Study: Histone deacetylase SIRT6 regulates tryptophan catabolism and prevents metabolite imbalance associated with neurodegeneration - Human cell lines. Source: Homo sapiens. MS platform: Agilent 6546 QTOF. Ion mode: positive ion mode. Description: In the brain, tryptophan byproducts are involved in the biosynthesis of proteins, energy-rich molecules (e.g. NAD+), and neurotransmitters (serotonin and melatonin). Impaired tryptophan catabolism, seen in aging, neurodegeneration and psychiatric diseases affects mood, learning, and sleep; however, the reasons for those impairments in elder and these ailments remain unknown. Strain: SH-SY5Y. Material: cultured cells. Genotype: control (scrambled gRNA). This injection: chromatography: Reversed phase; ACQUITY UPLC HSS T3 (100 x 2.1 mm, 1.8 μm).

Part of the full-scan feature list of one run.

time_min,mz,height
1.68,657.121,3.1e4
1.68,154.880,2.8e4
1.68,234.024,2.7e4
1.68,506.625,2.6e4
1.68,701.085,2.5e4
1.68,129.066,2.5e4
1.68,245.113,2.4e4
1.68,307.083,2.3e4
1.68,237.996,2.3e4
1.68,723.067,2.1e4
1.68,216.014,2.1e4
1.68,328.755,2.1e4
1.68,70.065,2.0e4
1.68,133.073,1.9e4
1.68,154.026,1.9e4
1.68,552.604,1.6e4
1.68,392.705,1.5e4
1.68,620.545,1.3e4
1.70,203.150,8.9e4
1.70,192.024,7.6e4
1.70,98.919,7.3e4
1.70,148.133,5.6e4
1.70,287.243,5.5e4
1.70,325.142,4.9e4
1.70,341.148,4.2e4
1.70,369.249,4.1e4
1.70,338.101,3.0e4
1.70,216.833,1.5e4
1.70,335.946,1.3e4
1.70,251.980,1.3e4
1.73,170.042,1.1e5
1.73,318.053,9.1e4
1.73,316.891,9.1e4
1.73,236.951,8.2e4
1.73,395.881,7.4e4
1.73,337.922,7.4e4
1.73,232.061,7.4e4
1.73,279.964,7.1e4
1.73,318.888,6.4e4
1.73,260.930,6.4e4
1.73,393.884,6.0e4
1.73,434.805,5.6e4
1.73,374.850,5.2e4
1.73,453.839,5.0e4
1.73,192.032,4.6e4
1.73,132.987,4.5e4
1.73,432.808,4.4e4
1.73,397.878,3.7e4
1.73,257.981,3.6e4
1.73,248.035,3.5e4
1.73,455.836,3.5e4
1.73,451.842,3.2e4
1.73,511.797,2.9e4
1.73,513.795,2.8e4
1.73,339.919,2.4e4
1.73,569.756,2.3e4
1.73,841.560,2.2e4
1.73,839.563,2.0e4
1.73,571.753,1.9e4
1.73,411.855,1.9e4
1.73,629.712,1.8e4
1.73,627.715,1.8e4
1.73,360.082,1.7e4
1.73,227.063,1.5e4
1.73,843.557,1.5e4
1.75,277.967,1.1e5
1.75,156.042,7.7e4
1.75,185.042,7.4e4
1.75,335.925,7.3e4
1.75,257.147,6.9e4
1.75,210.079,6.2e4
1.75,255.985,5.5e4
1.75,320.131,5.3e4
1.75,301.110,5.0e4
1.75,235.982,4.7e4
1.75,112.037,4.3e4
1.75,119.097,3.3e4
1.75,192.159,3.3e4
1.75,231.097,2.4e4
1.75,237.979,1.8e4
1.75,365.105,1.8e4
1.75,293.941,1.7e4
1.75,287.994,1.6e4
1.75,474.986,1.5e4
1.75,141.006,1.5e4
1.75,476.983,1.4e4
1.75,359.069,1.3e4
1.75,281.961,1.3e4
1.77,549.908,8.6e4
1.77,605.870,5.9e4
1.77,665.826,5.0e4
1.77,119.083,4.5e4
1.77,189.087,4.0e4
1.77,211.069,2.8e4
1.77,235.165,2.0e4
1.77,248.951,2.0e4
1.77,148.935,1.5e4
1.77,151.035,1.4e4
1.79,368.028,9.5e4
1.79,615.173,9.3e4
1.79,390.010,9.2e4
1.79,547.911,8.3e4
1.79,190.992,8.2e4
1.79,607.867,7.6e4
1.79,185.032,6.3e4
1.79,447.968,5.0e4
1.79,551.906,3.2e4
1.79,255.058,2.6e4
1.79,219.097,1.9e4
1.79,424.101,1.8e4
1.79,924.993,1.7e4
1.79,903.012,1.6e4
1.79,170.060,1.5e4
1.81,229.154,7.7e4
1.81,251.069,4.1e4
1.81,147.084,3.4e4
1.81,241.079,1.7e4
1.83,299.959,8.8e4
1.83,588.044,7.8e4
1.83,310.112,7.5e4
1.83,381.102,6.3e4
1.83,235.993,5.8e4
1.83,610.026,5.7e4
1.83,242.001,5.4e4
1.83,133.032,4.0e4
1.83,357.918,3.6e4
1.83,184.082,3.5e4
1.83,148.097,3.2e4
1.83,172.040,2.7e4
1.83,272.171,1.6e4
1.83,748.995,1.3e4
1.85,252.972,1.0e5
1.85,139.002,9.7e4
1.85,175.107,9.4e4
1.85,132.065,9.1e4
1.85,175.023,6.8e4
1.85,153.100,6.5e4
1.85,147.028,5.5e4
1.85,230.095,4.1e4
1.85,765.974,3.5e4
1.85,262.128,3.5e4
1.85,743.992,3.2e4
1.85,216.029,3.0e4
1.85,787.955,2.6e4
1.85,104.070,2.5e4
1.85,104.053,2.2e4
1.85,809.938,2.1e4
1.85,866.059,1.8e4
1.85,888.040,1.7e4
1.85,197.089,1.3e4
1.87,388.022,1.1e5
1.87,247.128,8.3e4
1.87,410.003,7.0e4
1.87,349.886,4.0e4
1.87,194.048,3.6e4
1.87,467.962,2.5e4
1.87,407.845,2.0e4
1.87,551.939,1.3e4
1.89,289.930,1.1e5
1.89,623.023,8.4e4
1.89,192.961,8.3e4
1.89,286.027,8.1e4
1.89,291.927,7.7e4
1.89,601.042,7.5e4
1.89,189.987,5.8e4
1.89,825.057,5.6e4
1.89,875.996,5.0e4
1.89,854.013,4.5e4
1.89,347.889,4.1e4
1.89,332.094,4.0e4
1.89,247.946,4.0e4
1.89,362.984,3.6e4
1.89,493.981,3.3e4
1.89,517.064,3.3e4
1.89,242.063,3.2e4
1.89,897.977,3.1e4
1.89,131.061,3.1e4
1.89,194.958,2.8e4
1.89,803.075,2.8e4
1.89,101.060,2.5e4
1.89,883.017,1.9e4
1.89,384.966,1.8e4
1.89,335.097,1.6e4
1.89,269.110,1.5e4
1.89,403.995,1.5e4
1.89,90.055,1.4e4
1.89,150.976,1.3e4
1.91,724.972,1.1e5
1.91,978.994,5.3e4
1.91,746.954,5.0e4
1.91,957.012,4.7e4
1.91,247.016,3.1e4
1.91,539.046,2.5e4
1.91,913.947,1.4e4
1.91,322.992,1.3e4
1.91,668.025,1.3e4
1.93,173.092,6.6e4
1.93,873.034,5.7e4
1.93,895.016,5.1e4
1.93,360.032,5.1e4
1.93,851.052,4.0e4
1.93,916.998,3.4e4
1.93,204.086,3.0e4
1.93,184.058,2.7e4
1.93,938.980,2.3e4
1.93,382.014,2.1e4
1.93,612.999,1.5e4
1.93,602.008,1.4e4
1.96,343.053,4.3e4
1.96,148.133,3.5e4
1.96,545.956,3.2e4
1.96,228.098,3.0e4
1.96,255.097,3.0e4
1.96,856.055,2.7e4
1.96,190.081,2.1e4
1.96,126.066,1.8e4
1.96,146.092,1.7e4
1.96,804.912,1.7e4
1.96,623.991,1.4e4
1.96,960.962,1.3e4
1.98,349.061,1.0e5
1.98,371.043,5.2e4
1.98,731.991,4.6e4
1.98,132.084,3.0e4
1.98,280.091,2.6e4
1.98,267.108,2.5e4
1.98,219.133,2.1e4
1.98,317.200,2.0e4
1.98,393.025,1.6e4
2.00,175.119,6.2e4
2.00,150.112,5.6e4
2.00,611.903,3.7e4
2.00,255.144,2.6e4
2.00,254.159,2.4e4
2.00,789.950,1.9e4
2.00,720.016,1.6e4
2.00,791.948,1.6e4
2.00,206.152,1.3e4
2.02,229.118,9.0e4
2.02,444.030,8.6e4
2.02,242.641,7.4e4
2.02,766.063,6.6e4
2.02,711.846,6.3e4
2.02,567.938,5.7e4
2.02,589.921,4.6e4
2.02,187.107,4.3e4
2.02,788.045,4.3e4
2.02,744.081,3.6e4
2.02,771.802,2.9e4
2.02,210.088,2.6e4
2.02,769.804,2.6e4
2.02,810.026,2.4e4
2.02,637.135,2.3e4
2.02,383.535,2.2e4
2.02,372.544,2.0e4
2.02,669.861,2.0e4
2.02,151.084,1.7e4
2.02,791.787,1.7e4
2.02,793.784,1.5e4
2.02,96.044,1.4e4
2.02,867.985,1.4e4
2.02,659.117,1.4e4
2.02,615.153,1.3e4
2.02,994.988,1.3e4
2.02,727.820,1.3e4
2.02,698.033,1.3e4
2.04,487.994,8.2e4
2.04,196.865,7.9e4
2.04,198.862,7.6e4
2.04,256.820,7.0e4
2.04,170.117,6.0e4
2.04,509.976,4.4e4
2.04,314.778,3.8e4
2.04,212.139,3.2e4
2.04,200.139,2.9e4
2.04,316.776,2.5e4
2.04,372.737,2.5e4
2.04,248.998,2.3e4
2.04,312.782,2.3e4
2.04,318.969,2.1e4
2.04,281.062,1.7e4
2.04,430.696,1.7e4
2.04,366.223,1.7e4
2.04,432.693,1.6e4
2.04,741.999,1.5e4
2.04,370.740,1.5e4
2.04,222.879,1.4e4
2.04,754.010,1.3e4
2.04,217.118,1.3e4
2.04,272.794,1.3e4
2.04,578.923,1.3e4
2.06,102.091,6.6e4
2.06,191.040,6.5e4
2.06,146.117,6.3e4
2.06,254.823,5.3e4
2.06,150.077,4.9e4
2.06,142.938,4.2e4
2.06,258.817,3.5e4
2.06,164.920,3.5e4
2.06,106.050,3.4e4
2.06,148.042,3.1e4
2.06,200.859,2.9e4
2.06,206.893,2.3e4
2.06,279.229,2.3e4
2.06,142.900,2.3e4
2.06,618.872,2.0e4
2.06,264.013,2.0e4
2.06,374.734,2.0e4
2.06,246.181,1.9e4
2.06,160.982,1.9e4
2.06,148.935,1.9e4
2.06,307.260,1.7e4
2.06,188.185,1.7e4
2.06,208.890,1.6e4
2.06,257.247,1.3e4
2.08,293.170,8.3e4
2.08,122.081,6.4e4
2.08,233.042,4.5e4
2.08,126.054,3.0e4
2.08,261.011,2.3e4
2.08,640.853,2.3e4
2.08,628.900,2.0e4
2.08,151.035,1.8e4
2.08,116.107,1.8e4
2.08,106.026,1.8e4
2.08,214.836,1.5e4
2.08,132.987,1.5e4
2.08,232.024,1.4e4
2.08,110.008,1.3e4
2.10,216.030,1.1e5
2.10,245.113,1.1e5
2.10,325.042,9.0e4
2.10,189.073,8.5e4
2.10,199.032,8.2e4
2.10,606.918,6.5e4
2.10,177.050,3.8e4
2.10,90.976,2.7e4
2.10,124.038,2.5e4
2.10,620.934,2.1e4
2.10,280.960,1.8e4
2.10,144.064,1.5e4
2.10,377.202,1.4e4
2.10,301.473,1.3e4
2.10,163.060,1.3e4
2.12,196.073,1.1e5
2.12,899.028,6.9e4
2.12,877.046,5.6e4
2.12,371.112,5.2e4
2.12,304.161,4.3e4
2.12,277.102,3.6e4
2.12,192.123,2.2e4
2.12,286.139,2.2e4
2.12,180.069,1.7e4
2.14,766.037,1.1e5
2.14,178.992,9.7e4
2.14,170.042,9.4e4
2.14,102.999,4.7e4
2.14,178.086,3.3e4
2.14,397.164,2.7e4
2.16,702.070,6.6e4
2.16,694.085,3.4e4
2.16,203.102,3.3e4
2.16,198.096,3.3e4
2.16,612.070,2.8e4
2.16,716.066,2.4e4
2.16,738.055,1.9e4
2.19,130.086,1.1e5
2.19,625.080,1.1e5
2.19,119.082,9.7e4
2.19,214.014,5.4e4
2.19,173.092,4.4e4
2.19,590.088,2.3e4
2.19,230.113,2.2e4
2.21,280.138,1.1e5
2.21,145.133,8.3e4
2.21,360.083,7.0e4
2.21,146.092,6.2e4
2.21,168.065,5.6e4
2.21,299.159,3.7e4
2.21,158.117,3.5e4
2.21,293.134,3.4e4
2.23,189.087,1.0e5
2.23,248.149,7.7e4
2.23,179.048,6.1e4
2.23,311.123,5.7e4
2.23,331.131,5.7e4
2.23,627.173,4.3e4
2.23,102.055,4.2e4
2.23,217.118,3.9e4
2.23,286.248,3.4e4
2.23,357.128,3.2e4
2.23,152.070,3.2e4
2.23,219.133,2.9e4
2.23,151.070,2.6e4
2.23,320.181,2.4e4
2.23,415.163,1.9e4
2.23,405.143,1.8e4
2.23,238.165,1.7e4
2.23,201.123,1.5e4
2.25,470.143,1.0e5
